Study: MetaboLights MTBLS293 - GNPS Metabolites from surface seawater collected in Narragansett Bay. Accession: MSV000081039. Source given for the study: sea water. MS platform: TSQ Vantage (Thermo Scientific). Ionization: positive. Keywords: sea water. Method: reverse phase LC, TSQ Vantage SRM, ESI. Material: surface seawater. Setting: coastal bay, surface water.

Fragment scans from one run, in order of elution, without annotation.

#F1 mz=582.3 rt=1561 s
192.2 98; 211.9 66; 244.1 515;
283.3 80; 340.6 77; 348.3 83;
349.2 112; 379.4 74; 388.1 971;
389.4 63; 401.2 53; 410.0 64;
421.2 999; 441.3 58; 461.5 170;
462.2 124; 469.1 125; 470.2 522;
498.5 103; 499.5 82; 502.9 62;
511.5 65; 521.4 737; 523.0 133;
558.9 57; 563.5 90; 564.0 275;
582.4 55

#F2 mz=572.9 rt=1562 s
205.1 38; 220.1 24; 237.3 24;
316.9 509; 317.9 162; 318.9 999;
328.7 23; 359.6 30; 371.4 23;
391.4 24; 404.3 46; 412.4 31;
415.2 22; 436.7 21; 446.1 28;
473.0 108; 475.3 28; 487.2 32;
513.0 24; 555.0 83; 572.8 39

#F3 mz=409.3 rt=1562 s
128.0 50; 150.9 48; 185.0 53;
242.3 141; 243.0 64; 256.2 41;
263.2 53; 281.2 356; 284.3 43;
288.3 40; 293.2 57; 296.4 49;
297.2 518; 323.0 90; 328.4 73;
337.1 59; 341.0 60; 345.4 84;
349.1 235; 356.0 51; 364.2 110;
365.4 102; 367.1 138; 367.9 217;
377.3 98; 391.2 226; 392.6 46;
409.4 999

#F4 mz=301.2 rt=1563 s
97.1 23; 105.0 22; 123.2 38;
124.1 59; 133.1 45; 137.3 35;
146.9 70; 160.9 28; 165.7 80;
173.1 889; 191.3 49; 237.0 24;
242.1 26; 251.2 99; 255.1 999;
258.4 21; 259.1 63; 265.2 48;
267.2 34; 269.1 25; 273.2 29;
273.9 47; 282.2 32; 283.1 252;
284.5 52; 286.2 41; 289.0 34;
301.3 316

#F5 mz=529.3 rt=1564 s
235.3 77; 285.2 131; 303.3 142;
335.1 143; 362.0 139; 364.3 133;
368.8 104; 375.3 173; 384.4 66;
391.5 276; 393.2 67; 403.0 56;
406.4 132; 407.2 83; 423.4 174;
448.4 68; 457.7 82; 464.5 184;
465.4 108; 469.0 187; 471.3 102;
474.2 90; 479.3 90; 485.2 118;
493.3 68; 511.4 999; 512.4 54;
529.4 160

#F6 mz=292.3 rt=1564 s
107.1 24; 155.2 27; 219.1 999;
236.2 58; 249.4 22; 251.2 22;
261.0 24; 264.4 27; 271.0 24;
274.3 127; 292.2 272

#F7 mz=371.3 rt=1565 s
111.0 71; 128.9 633; 146.9 661;
149.1 27; 191.4 40; 192.2 42;
204.4 31; 220.2 26; 223.3 36;
226.9 44; 240.8 368; 253.1 75;
258.3 50; 259.0 999; 265.2 31;
283.1 37; 286.0 33; 303.2 56;
313.1 41; 327.1 53; 328.1 106;
329.2 275; 344.2 31; 352.3 34;
353.3 95; 354.2 32; 357.4 35;
371.3 138

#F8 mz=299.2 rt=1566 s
95.0 159; 104.9 118; 109.0 448;
111.0 225; 115.0 149; 123.1 169;
137.1 270; 145.1 161; 151.2 132;
155.1 133; 157.2 196; 173.0 198;
175.3 202; 179.4 191; 215.1 201;
216.4 152; 217.1 336; 228.1 111;
229.2 142; 239.0 156; 243.2 182;
249.3 208; 253.1 504; 257.3 311;
258.0 138; 263.2 121; 281.1 999;
299.1 780

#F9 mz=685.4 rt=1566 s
276.9 187; 367.4 168; 387.3 467;
410.2 308; 432.0 309; 435.3 428;
460.2 672; 463.3 389; 471.1 308;
518.4 191; 543.5 359; 549.0 317;
586.5 686; 602.4 282; 603.5 838;
617.0 564; 621.3 894; 624.2 534;
625.6 450; 639.0 999; 648.9 521;
653.5 341; 666.6 297; 667.6 586;
668.3 54

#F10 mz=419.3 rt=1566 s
141.1 101; 143.2 67; 170.9 142;
195.1 65; 200.3 66; 230.2 55;
252.0 104; 258.8 90; 274.3 54;
276.2 77; 293.2 922; 294.4 89;
309.3 116; 316.5 86; 334.4 85;
336.3 69; 360.5 88; 361.4 89;
372.8 65; 373.9 77; 376.3 143;
387.2 59; 398.0 71; 400.4 211;
401.1 533; 401.9 202; 405.7 67;
419.3 999

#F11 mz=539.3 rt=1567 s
238.1 47; 244.5 66; 247.3 45;
253.1 999; 254.5 39; 327.1 89;
347.1 38; 365.2 38; 367.6 49;
372.1 36; 391.0 44; 410.9 58;
419.4 41; 425.4 43; 456.7 34;
479.1 95; 493.1 181; 494.8 46;
498.0 98; 501.1 49; 503.6 123;
511.5 295; 514.5 55; 516.1 166;
520.3 116; 521.2 328; 521.9 113;
539.5 223

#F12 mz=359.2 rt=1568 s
117.9 89; 135.2 42; 197.2 31;
199.1 31; 222.0 60; 229.1 48;
234.1 44; 242.8 35; 253.2 73;
259.8 66; 275.0 52; 276.3 52;
277.2 71; 290.7 70; 299.8 102;
301.2 83; 313.3 31; 314.3 30;
316.8 95; 318.0 511; 324.3 33;
330.1 56; 332.1 31; 341.2 220;
342.2 36; 343.9 102; 345.3 87;
359.3 999

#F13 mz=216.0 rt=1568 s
118.9 31; 134.0 65; 154.1 30;
156.1 23; 156.9 45; 158.8 22;
174.9 999; 188.1 33; 194.9 24;
197.0 31; 198.0 463; 200.2 25;
216.1 354

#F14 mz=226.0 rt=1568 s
95.0 28; 99.9 600; 104.8 23;
116.0 27; 119.1 21; 122.9 37;
124.1 38; 126.9 83; 134.2 49;
141.2 73; 144.2 73; 166.0 52;
167.1 30; 170.2 34; 175.2 61;
179.9 26; 183.1 54; 184.0 83;
185.0 300; 197.1 38; 198.3 31;
204.9 74; 205.6 34; 207.2 35;
208.0 94; 210.1 45; 211.1 78;
226.1 999

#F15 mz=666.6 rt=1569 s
194.1 67; 258.3 65; 416.3 41;
445.1 68; 465.2 34; 489.4 75;
500.4 47; 536.3 49; 540.2 36;
547.1 135; 548.5 59; 550.3 57;
553.3 54; 562.2 62; 577.5 69;
585.2 65; 602.3 154; 603.4 33;
606.4 535; 607.4 999; 617.5 43;
620.1 34; 622.7 126; 623.4 97;
630.0 139; 637.2 34; 648.1 68;
649.3 276

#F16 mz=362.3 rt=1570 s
136.9 92; 161.2 79; 182.1 101;
189.2 59; 196.2 138; 227.0 61;
245.2 344; 250.3 461; 252.3 67;
259.2 73; 263.2 214; 266.3 118;
275.3 53; 280.3 999; 281.1 135;
288.1 75; 289.3 132; 290.2 57;
303.0 117; 305.3 86; 317.3 70;
320.9 520; 321.6 61; 344.3 155;
345.1 57; 346.0 57; 348.2 60;
362.3 735

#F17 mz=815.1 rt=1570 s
522.6 70; 530.3 46; 531.5 56;
588.5 126; 729.3 61; 732.5 274;
762.0 137; 778.3 91; 796.4 28;
797.8 137; 815.3 999

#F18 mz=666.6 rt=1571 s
233.2 38; 295.2 113; 394.3 154;
415.2 43; 421.0 78; 431.5 31;
446.6 55; 455.3 34; 470.0 88;
473.2 33; 485.0 97; 503.3 41;
547.0 55; 551.1 36; 555.1 73;
594.9 51; 607.4 999; 608.3 295;
621.2 79; 623.1 40; 649.4 159

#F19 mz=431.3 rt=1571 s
253.2 59; 288.3 33; 305.2 22;
308.4 32; 311.0 24; 362.6 130;
363.4 44; 367.4 25; 376.5 27;
388.2 24; 389.1 43; 390.2 53;
413.2 999; 421.5 24; 431.2 174

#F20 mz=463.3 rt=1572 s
174.2 52; 199.1 80; 232.3 37;
259.0 50; 285.1 37; 335.4 37;
337.2 396; 338.3 115; 346.7 44;
359.9 36; 364.0 36; 365.2 37;
377.3 93; 379.0 59; 380.4 266;
381.2 58; 382.3 45; 399.1 41;
403.1 58; 418.0 73; 432.4 38;
434.5 36; 442.7 94; 444.5 34;
445.2 152; 445.8 49; 446.5 53;
463.4 999

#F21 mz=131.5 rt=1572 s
86.0 28; 110.4 183; 111.0 999;
119.4 97

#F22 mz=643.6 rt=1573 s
233.2 300; 260.4 402; 271.1 265;
347.3 259; 360.2 293; 365.4 300;
383.2 278; 402.1 753; 417.9 179;
447.8 819; 453.5 313; 483.6 367;
502.3 537; 518.4 428; 537.3 770;
544.2 729; 554.1 195; 557.0 347;
562.4 139; 571.4 425; 583.2 133;
597.0 266; 599.1 999; 606.6 326;
616.7 173; 625.0 224; 626.4 225;
643.8 270

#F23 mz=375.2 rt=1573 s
134.0 145; 143.1 74; 179.3 82;
203.1 101; 212.9 371; 240.8 86;
249.1 999; 260.0 100; 275.4 97;
288.2 99; 289.2 97; 292.3 164;
294.0 112; 297.1 96; 304.3 132;
312.1 120; 315.0 86; 316.8 163;
318.3 110; 320.4 198; 324.6 177;
332.3 78; 332.9 148; 345.1 82;
356.4 197; 357.1 369; 358.0 254;
375.3 890

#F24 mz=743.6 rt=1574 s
288.1 73; 415.4 243; 447.4 185;
470.5 199; 473.5 60; 487.3 59;
516.3 150; 549.0 73; 565.3 126;
608.5 103; 629.3 108; 634.4 174;
637.2 462; 643.9 194; 646.2 33;
661.2 340; 675.3 263; 683.5 143;
689.0 165; 697.1 72; 708.5 167;
725.4 999; 726.0 299; 728.3 110;
743.5 238

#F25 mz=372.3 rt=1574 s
111.1 60; 129.0 402; 130.2 52;
146.9 364; 148.0 287; 167.2 57;
189.0 54; 220.1 68; 226.1 58;
230.3 60; 240.2 58; 240.9 214;
242.2 52; 255.3 109; 259.1 306;
260.1 565; 291.3 117; 294.3 94;
314.4 94; 321.3 78; 327.2 176;
329.2 61; 335.6 80; 336.7 74;
353.3 109; 354.3 424; 355.1 159;
372.3 999

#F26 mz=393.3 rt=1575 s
118.9 38; 145.1 42; 149.9 70;
201.2 41; 211.2 40; 247.2 30;
253.4 29; 263.0 78; 269.1 53;
273.2 28; 277.1 44; 280.0 33;
281.1 53; 283.2 21; 308.9 82;
311.2 45; 325.3 26; 330.9 31;
333.2 46; 347.1 61; 349.0 21;
362.5 24; 365.3 136; 375.0 130;
376.3 86; 378.3 78; 379.4 24;
393.2 999

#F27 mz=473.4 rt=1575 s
135.0 107; 221.4 22; 255.2 28;
277.1 68; 295.1 719; 375.6 21;
386.2 37; 405.7 20; 412.4 25;
413.2 869; 415.1 45; 428.1 20;
431.2 999; 432.0 20; 445.1 32;
453.4 43; 454.0 28; 454.6 55;
455.5 96; 456.3 23; 473.5 124

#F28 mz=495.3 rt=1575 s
249.0 27; 295.2 30; 317.1 84;
317.7 26; 333.2 141; 334.1 348;
335.2 141; 347.2 37; 359.2 37;
382.3 118; 383.0 999; 392.6 21;
412.2 48; 415.4 36; 421.1 23;
427.1 23; 433.3 25; 435.4 220;
439.3 43; 449.1 21; 453.2 195;
453.8 68; 457.1 32; 462.5 26;
464.6 24; 477.4 131; 478.2 36;
495.3 118

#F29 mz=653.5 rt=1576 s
283.2 275; 353.0 39; 359.2 81;
365.5 36; 430.2 166; 445.3 67;
447.0 47; 449.3 31; 468.0 43;
472.0 62; 473.1 115; 498.1 122;
516.4 65; 517.5 77; 570.4 76;
585.0 36; 586.6 29; 589.0 35;
593.3 144; 594.4 34; 595.4 58;
609.1 189; 611.6 103; 612.3 999;
630.0 151; 631.3 38; 635.2 201;
653.5 389

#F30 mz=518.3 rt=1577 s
321.4 24; 351.6 48; 356.5 27;
369.4 21; 377.3 32; 386.1 29;
400.5 31; 419.2 38; 421.2 28;
461.2 23; 473.0 999; 476.3 25;
490.7 22; 492.2 24; 500.4 104;
501.3 33; 518.5 171

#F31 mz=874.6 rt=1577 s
525.5 140; 538.1 88; 632.1 85;
645.2 57; 651.2 67; 737.4 285;
740.4 39; 797.1 24; 842.7 45;
857.2 68; 874.2 999

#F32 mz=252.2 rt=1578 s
113.2 21; 161.0 21; 170.1 50;
182.2 45; 185.2 44; 186.7 34;
196.0 277; 206.1 39; 210.2 999;
210.9 62; 223.2 305; 224.1 380;
231.5 64; 234.2 75; 236.0 118;
237.1 137; 252.2 991

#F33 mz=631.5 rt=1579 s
219.1 240; 253.2 329; 257.1 317;
284.2 372; 319.2 999; 320.2 168;
320.9 433; 367.5 144; 375.4 735;
388.2 180; 400.6 339; 406.2 289;
412.8 300; 421.3 254; 425.1 345;
441.2 810; 444.7 283; 447.3 190;
456.4 223; 495.2 184; 550.5 354;
571.2 454; 572.4 240; 573.4 150;
578.9 177; 595.0 215; 613.7 339;
631.6 252

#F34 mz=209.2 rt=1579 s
80.9 36; 121.2 13; 125.2 17;
126.1 17; 127.1 522; 132.9 16;
135.9 11; 137.0 18; 139.1 13;
151.1 19; 167.1 34; 167.9 120;
173.2 29; 181.0 115; 191.3 53;
192.1 75; 193.1 16; 194.2 30;
209.1 999

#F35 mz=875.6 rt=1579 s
498.5 78; 587.4 102; 618.0 132;
684.9 580; 735.3 106; 754.6 66;
756.5 43; 793.0 75; 807.4 79;
838.5 111; 857.8 37; 875.6 999

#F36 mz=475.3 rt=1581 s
134.8 10; 181.3 11; 228.0 9;
260.1 6; 270.1 7; 274.3 7;
295.2 27; 296.4 15; 297.2 22;
313.1 8; 362.3 11; 392.3 8;
392.9 8; 407.3 14; 411.3 12;
414.4 82; 415.4 69; 430.2 12;
431.2 31; 431.8 29; 432.4 34;
433.3 47; 439.2 10; 447.2 9;
456.3 12; 457.3 133; 458.4 13;
475.3 999

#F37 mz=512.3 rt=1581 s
150.8 330; 243.2 375; 247.2 506;
249.4 293; 285.0 395; 286.2 380;
306.1 330; 327.1 325; 332.4 938;
334.0 338; 344.3 370; 354.0 300;
393.2 444; 396.0 208; 399.3 323;
403.2 390; 429.5 325; 438.8 218;
452.0 450; 454.1 299; 459.1 152;
467.7 320; 469.4 186; 478.3 207;
479.0 519; 493.4 867; 494.3 869;
495.5 999

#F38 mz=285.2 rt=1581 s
100.1 23; 109.1 21; 123.0 28;
137.1 20; 144.2 21; 150.0 24;
157.1 37; 171.9 47; 185.1 47;
187.3 29; 189.2 23; 215.1 24;
216.9 251; 235.2 66; 241.3 39;
243.1 350; 243.8 110; 245.1 26;
251.5 21; 253.2 999; 257.3 21;
264.4 25; 267.1 373; 270.2 147;
271.0 53; 285.3 358

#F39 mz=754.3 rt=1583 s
493.2 66; 494.1 148; 499.8 44;
548.7 72; 549.2 279; 550.1 999;
596.7 31; 642.8 25; 644.1 334;
694.7 79; 695.4 49; 725.4 42;
739.8 20; 754.4 25

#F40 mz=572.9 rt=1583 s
212.1 28; 316.9 241; 317.9 243;
318.8 999; 353.1 31; 357.7 28;
411.4 64; 416.1 28; 481.8 30;
513.2 26; 526.1 29; 527.5 26;
529.4 38; 536.6 35; 537.2 61;
537.7 21; 539.0 33; 545.5 22;
554.4 129; 555.3 116; 572.8 59

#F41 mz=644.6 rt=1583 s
319.4 74; 326.3 77; 373.5 88;
402.8 66; 430.4 44; 433.5 52;
461.4 80; 465.2 46; 473.3 60;
478.3 135; 480.2 68; 516.2 73;
530.3 62; 544.0 87; 549.1 181;
550.1 999; 559.1 83; 560.4 106;
562.6 114; 567.5 83; 581.2 47;
590.9 116; 601.1 102; 602.8 267;
608.9 126; 626.3 152; 627.1 104;
644.7 61

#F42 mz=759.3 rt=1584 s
248.5 211; 388.4 44; 393.1 195;
415.3 27; 441.2 29; 447.3 105;
471.6 209; 506.2 171; 549.0 118;
551.5 897; 580.2 316; 599.4 152;
623.4 328; 630.6 124; 641.5 248;
661.5 186; 678.8 133; 688.1 114;
692.5 445; 697.7 142; 699.5 147;
705.4 46; 717.9 102; 723.4 28;
726.8 247; 741.5 243; 759.6 999

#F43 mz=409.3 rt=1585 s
211.1 56; 250.2 106; 261.2 120;
281.2 513; 297.1 307; 299.2 70;
304.3 51; 313.5 64; 327.2 68;
335.2 54; 349.2 95; 351.4 60;
352.8 48; 362.9 83; 364.2 246;
367.1 266; 367.7 82; 368.3 75;
372.7 50; 373.3 67; 375.4 108;
377.1 80; 381.3 58; 388.6 66;
390.7 140; 391.3 298; 392.4 73;
409.2 999

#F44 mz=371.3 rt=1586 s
111.0 144; 128.9 500; 146.9 554;
220.0 28; 223.0 27; 240.6 170;
241.1 172; 251.1 39; 253.2 34;
258.2 34; 258.9 999; 267.3 37;
288.2 30; 289.2 51; 290.2 24;
303.1 36; 308.3 37; 309.4 36;
328.0 61; 329.1 181; 330.1 74;
334.9 25; 343.3 43; 352.5 44;
353.3 124; 354.5 47; 355.0 37;
371.5 132

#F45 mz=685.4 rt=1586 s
295.3 272; 318.2 182; 398.7 650;
412.7 324; 414.3 334; 415.5 328;
420.4 349; 431.5 305; 446.9 237;
456.3 277; 463.4 337; 465.4 355;
499.7 152; 507.0 249; 525.5 126;
531.3 175; 548.8 999; 564.5 130;
566.7 223; 602.5 166; 605.4 230;
617.0 580; 624.5 168; 639.2 297;
642.3 300; 648.6 819; 657.2 411;
667.3 437

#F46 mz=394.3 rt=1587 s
170.0 28; 172.4 46; 176.9 133;
197.2 45; 199.8 38; 202.1 34;
210.1 67; 216.3 49; 244.2 61;
245.3 45; 277.2 96; 281.3 61;
282.3 64; 294.3 73; 295.1 50;
302.2 41; 312.5 227; 320.5 57;
326.4 28; 344.5 38; 348.1 34;
350.3 56; 352.3 104; 353.2 31;
376.3 254; 377.2 75; 379.3 35;
394.3 999

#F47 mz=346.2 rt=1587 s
105.0 35; 118.0 278; 157.2 57;
174.1 47; 200.1 528; 207.3 40;
223.0 24; 224.2 29; 236.2 37;
239.2 32; 244.2 20; 247.0 36;
257.3 37; 258.1 56; 262.2 49;
264.1 999; 275.2 33; 278.8 23;
287.1 22; 303.7 60; 305.1 31;
309.5 39; 311.7 25; 315.2 21;
318.1 40; 328.2 51; 328.9 63;
346.4 553

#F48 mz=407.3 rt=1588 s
167.1 59; 168.0 16; 169.1 15;
170.2 18; 194.2 28; 207.4 20;
255.1 21; 267.2 61; 280.2 63;
281.2 239; 282.0 26; 286.7 44;
291.3 18; 293.4 21; 295.1 444;
310.1 26; 319.0 35; 320.8 45;
326.4 30; 337.2 22; 339.5 63;
347.2 89; 362.0 21; 365.6 48;
366.2 36; 371.4 24; 389.2 322;
407.3 999

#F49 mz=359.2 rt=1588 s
117.9 31; 194.1 50; 200.2 101;
220.0 45; 233.9 50; 261.3 86;
271.0 119; 276.2 109; 278.1 351;
281.2 36; 291.0 42; 302.5 86;
304.2 59; 307.3 60; 314.7 81;
317.0 117; 317.9 509; 319.0 154;
323.0 137; 327.2 31; 330.3 31;
331.4 44; 334.9 49; 340.1 41;
341.1 194; 342.1 145; 345.6 59;
359.3 999

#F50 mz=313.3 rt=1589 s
91.0 56; 94.9 129; 97.0 223;
109.0 76; 111.1 99; 123.2 55;
125.1 52; 139.1 55; 143.1 99;
148.9 136; 161.1 54; 167.3 54;
169.2 59; 175.0 54; 201.2 83;
204.4 70; 217.2 64; 219.4 114;
243.0 58; 245.0 100; 256.9 125;
263.3 255; 271.0 71; 272.1 63;
284.9 55; 286.1 69; 295.2 564;
313.2 999

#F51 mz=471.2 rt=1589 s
217.9 466; 233.9 86; 259.1 69;
314.2 50; 318.1 68; 328.1 70;
340.2 54; 351.2 89; 389.2 91;
397.5 61; 399.2 86; 400.5 54;
401.1 55; 403.2 119; 407.4 90;
409.3 95; 410.4 154; 425.1 134;
426.2 57; 428.9 55; 429.5 93;
430.2 999; 441.2 62; 447.9 74;
452.3 125; 453.2 351; 454.2 119;
471.5 437
